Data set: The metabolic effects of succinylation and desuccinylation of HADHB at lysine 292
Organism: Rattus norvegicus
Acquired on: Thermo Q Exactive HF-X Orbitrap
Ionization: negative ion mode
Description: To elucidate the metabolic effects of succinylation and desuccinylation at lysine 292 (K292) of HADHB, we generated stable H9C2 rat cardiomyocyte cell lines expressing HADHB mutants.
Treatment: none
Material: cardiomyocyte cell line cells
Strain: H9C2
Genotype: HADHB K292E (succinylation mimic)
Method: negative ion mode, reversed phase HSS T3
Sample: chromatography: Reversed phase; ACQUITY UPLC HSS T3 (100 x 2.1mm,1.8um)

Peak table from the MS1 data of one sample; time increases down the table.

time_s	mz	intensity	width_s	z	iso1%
530	183.0041	2.4e6	26	-	-
530	346.0553	1.6e6	13	-	-
530	194.8765	1.1e6	6	-	-
530	196.8748	6.0e5	4	-	-
530	119.0379	5.2e5	13	-	-
531	186.8822	2.5e6	28	-	-
531	88.0030	1.5e6	11	-	-
531	192.8799	8.6e5	9	-	-
531	799.5364	5.9e5	9	-	-
531	94.9798	1.8e6	6	-	-
531	197.0209	5.6e5	8	-	-
531	768.5404	5.4e5	4	-	-
531	154.0502	4.2e5	6	-	-
531	434.1298	4.0e5	13	-	-
531	138.9792	3.9e5	7	-	-
531	152.9945	3.4e5	6	-	-
532	114.0551	4.5e6	29	-	-
532	118.0500	3.2e6	41	-	-
532	164.8350	1.7e6	27	-	-
532	137.9857	7.7e5	10	-	-
532	323.0275	7.4e5	13	-	-
532	174.8276	4.9e5	4	-	-
533	192.9575	1.5e6	15	-	-
533	170.8327	1.3e6	7	-	-
533	172.8300	8.9e5	6	-	-
533	168.8353	7.0e5	10	-	-
533	194.9550	4.9e5	15	-	-
533	94.9893	4.0e5	10	-	-
533	201.1129	3.7e5	13	-	-
534	257.8189	8.0e5	7	-	-
534	201.8011	5.1e5	5	-	-
534	103.0025	4.4e5	24	-	-
534	109.0284	3.6e5	5	-	-
534	197.8077	3.3e6	7	-	-
534	195.8100	3.0e6	7	-	-
534	199.8043	2.0e6	5	-	-
534	164.0710	1.8e6	26	-	-
534	221.8524	1.1e6	8	-	-
534	255.8218	7.7e5	7	-	-
534	115.9195	7.3e5	5	-	-
534	96.9210	3.8e5	14	-	-
534	245.8965	3.4e5	6	-	-
535	294.4804	4.2e6	21	-	-
535	177.9117	3.6e6	6	-	-
535	134.8935	2.7e6	6	-	-
535	179.9089	1.4e6	5	-	-
535	219.8544	1.2e6	8	-	-
535	119.9459	1.2e6	11	-	-
535	153.8677	1.1e6	5	-	-
535	198.9311	8.6e5	8	-	-
535	179.8404	7.0e5	7	-	-
535	155.8642	6.0e5	5	-	-
535	199.9622	5.7e5	5	-	-
535	88.0425	3.8e5	5	-	-
535	131.9144	3.6e5	5	-	-
536	146.9653	4.9e6	13	-	-
536	99.9247	3.2e6	10	-	-
536	196.8940	2.6e6	31	-	-
536	202.9564	1.1e6	7	-	-
536	136.8908	1.0e6	6	-	-
536	174.8861	9.1e5	7	-	-
536	161.9126	7.4e5	6	-	-
536	156.9435	6.1e5	8	-	-
536	96.9755	6.1e5	7	-	-
536	236.8878	5.7e5	11	-	-
536	177.8439	5.3e5	22	-	-
536	219.9770	4.5e5	4	-	-
536	125.0961	4.0e5	8	-	-
536	159.9454	3.7e5	9	-	-
536	113.0595	3.6e5	8	-	-
536	182.0127	3.5e5	8	-	-
536	135.8938	3.4e5	4	-	-
537	216.8532	1.6e6	7	-	-
537	290.9329	7.1e5	23	-	-
537	274.4729	7.0e5	16	-	-
537	611.9478	6.4e5	14	-	-
537	274.9171	4.8e5	5	-	-
537	243.8991	4.6e5	19	-	-
537	207.0505	4.6e5	10	-	-
537	100.9247	4.4e5	4	-	-
537	227.9303	3.9e5	19	-	-
537	260.9728	3.5e5	30	-	-
537	294.9806	8.4e5	14	-	-
537	283.4682	6.5e5	22	-	-
537	203.8853	6.4e5	13	-	-
537	183.9221	4.2e5	19	-	-
538	529.9467	1.5e6	16	-	-
538	181.9465	5.3e5	19	-	-
538	262.9591	4.9e5	13	-	-
538	78.9607	4.3e5	6	-	-
538	178.9634	4.0e5	7	-	-
538	232.8690	3.8e5	5	-	-
539	282.9658	4.2e6	22	-	-
539	261.9612	2.9e6	25	-	-
539	165.0182	5.4e5	28	-	-
539	89.0200	5.3e5	9	-	-
539	208.9192	4.2e5	20	-	-
539	179.0342	3.7e5	28	-	-
540	523.9428	8.5e5	31	-	-
540	133.0498	6.6e5	30	-	-
540	300.4341	4.6e5	10	-	-
540	309.4569	4.4e5	10	-	-
540	234.1577	4.2e5	53	-	-
540	200.1733	3.4e5	7	-	-
540	273.4743	2.4e6	22	2	19
540	235.9495	1.2e6	23	-	-
540	506.9174	8.9e5	21	-	-
540	225.9328	8.7e5	26	-	-
540	563.9490	6.7e5	31	-	-
540	187.0605	4.3e5	23	-	-
540	215.0121	4.3e5	7	-	-
540	142.9894	4.1e5	34	-	-
541	184.8853	4.0e6	28	-	-
541	187.8598	3.1e6	23	-	-
541	524.9292	3.1e6	28	-	-
541	790.5481	7.0e5	7	-	-
541	535.8716	4.5e5	42	-	-
541	138.9791	3.4e5	8	-	-
542	189.8573	2.1e6	20	-	-
542	140.9941	1.7e6	43	-	-
542	211.9047	1.4e6	14	-	-
542	332.8992	1.2e6	23	-	-
542	214.8793	1.1e6	18	-	-
542	301.9431	9.1e5	18	-	-
542	126.0301	4.3e5	7	-	-
542	164.9400	4.0e5	13	-	-
542	197.8944	3.7e5	19	-	-
542	207.0504	3.5e5	4	-	-
543	186.8644	2.3e6	39	-	-
543	159.8778	1.1e6	7	-	-
543	96.9624	8.0e5	13	-	-
543	312.4642	5.9e5	20	-	-
543	122.8930	3.9e5	16	-	-
543	268.9413	2.1e6	48	-	-
543	310.8344	8.6e5	22	-	-
543	210.8997	7.4e5	17	-	-
543	255.0286	6.3e5	21	-	-
543	392.1200	5.6e5	24	-	-
543	268.8681	5.1e5	26	-	-
543	525.9376	4.4e5	11	-	-
543	213.9019	3.8e5	14	-	-
544	206.9346	6.9e5	31	-	-
544	216.8771	3.9e5	16	-	-
545	116.9369	9.4e5	20	-	-
545	422.9320	6.5e5	28	-	-
545	218.9594	5.9e5	31	-	-
546	627.9200	7.7e5	22	-	-
546	283.2826	3.7e5	21	-	-
546	750.5419	3.6e5	6	-	-
546	159.9644	3.6e5	13	-	-
546	138.9978	1.6e6	42	-	-
546	270.9308	1.6e6	33	-	-
546	292.9134	1.1e6	22	-	-
546	230.8680	8.1e5	32	-	-
546	158.8455	4.6e5	19	-	-
546	172.8296	3.7e5	5	-	-
547	244.8976	6.4e5	36	-	-
547	382.5501	5.6e5	13	-	-
547	224.8389	5.1e5	32	-	-
547	216.9767	3.9e5	35	-	-
547	525.9311	3.7e5	4	-	-
547	84.9896	3.4e5	10	-	-
548	406.9359	1.2e6	19	-	-
548	529.9451	1.1e6	8	-	-
548	116.9382	8.8e5	5	-	-
548	289.5110	4.7e5	13	-	-
548	404.8290	4.0e5	15	-	-
548	169.1223	3.7e5	5	-	-
549	313.4571	1.1e6	22	-	-
549	213.0172	5.4e5	35	-	-
549	178.9197	5.1e5	35	-	-
549	340.8804	4.9e5	19	-	-
549	208.9137	4.3e5	38	-	-
549	247.9844	3.6e5	14	-	-
549	117.9317	3.5e5	6	-	-
549	344.9784	3.4e5	4	-	-
549	200.9539	3.9e5	11	-	-
550	297.9439	3.6e5	33	-	-
550	200.1728	3.4e5	4	-	-
550	107.0352	3.4e5	36	-	-
551	558.9007	9.2e5	40	-	-
551	429.1933	4.5e5	13	-	-
551	366.9237	4.5e5	25	-	-
551	279.4498	3.4e5	9	-	-
552	265.9290	6.1e5	32	-	-
552	190.9641	5.8e5	34	-	-
552	579.0244	4.7e5	19	-	-
552	191.8547	3.4e5	5	-	-
552	289.0094	1.5e6	22	-	-
552	364.9259	1.2e6	31	-	-
552	309.4574	4.7e5	21	-	-
552	392.4160	4.4e5	5	-	-
553	96.9756	1.0e6	53	-	-
553	161.8745	4.7e5	18	-	-
553	296.9509	4.5e5	10	-	-
553	255.8218	3.6e5	8	-	-
554	188.8618	9.7e5	27	-	-
554	169.0609	3.8e5	5	-	-
554	83.0350	3.4e5	23	-	-
555	384.8700	5.2e5	26	-	-
555	177.0914	4.3e5	13	-	-
555	312.4632	4.2e5	11	-	-
555	248.8656	3.8e5	23	-	-
555	130.0399	3.5e5	8	-	-
556	106.0397	2.7e6	18	-	-
556	283.4539	1.0e6	24	-	-
556	222.8418	6.0e5	35	-	-
556	144.0291	4.2e5	11	-	-
556	372.9875	3.4e5	21	-	-
557	252.4900	8.8e5	34	-	-
557	429.1923	3.5e5	11	-	-
558	316.9776	3.4e5	8	-	-
558	96.9770	7.3e5	4	-	-
558	91.0290	5.8e5	13	-	-
558	107.0240	5.3e5	8	-	-
558	279.4496	4.5e5	20	-	-
558	134.0348	4.0e5	10	-	-
558	535.0801	3.4e5	5	-	-
559	567.9163	4.9e5	11	-	-
559	215.9815	4.2e5	11	-	-
559	392.1197	3.8e5	12	-	-
560	308.9573	2.4e6	35	-	-
561	271.9395	6.7e5	9	-	-
561	151.0043	3.5e5	17	-	-
561	240.4842	3.5e5	22	-	-
562	308.8872	8.9e5	34	-	-
562	403.9969	3.4e5	20	-	-
563	284.8425	7.1e5	23	-	-
563	112.0463	3.4e5	8	-	-
564	576.9063	7.6e5	35	-	-
564	180.0660	3.4e5	20	-	-
565	75.0078	5.5e5	17	-	-
565	618.9217	4.6e5	29	-	-
570	91.0291	4.7e5	16	-	-
571	121.0385	5.2e5	21	-	-
571	148.0507	3.5e5	14	-	-
573	103.0389	1.1e6	38	-	-
575	275.0174	3.5e5	14	-	-
576	119.0240	3.5e5	29	-	-
576	83.0491	3.4e5	25	-	-
579	201.1128	3.6e5	28	-	-
580	82.0287	4.9e5	40	-	-
581	576.9137	4.6e5	5	-	-
582	96.9765	6.7e5	4	-	-
588	179.0338	3.6e5	6	-	-
590	121.0384	4.8e5	21	-	-
591	565.0432	5.0e5	7	-	-
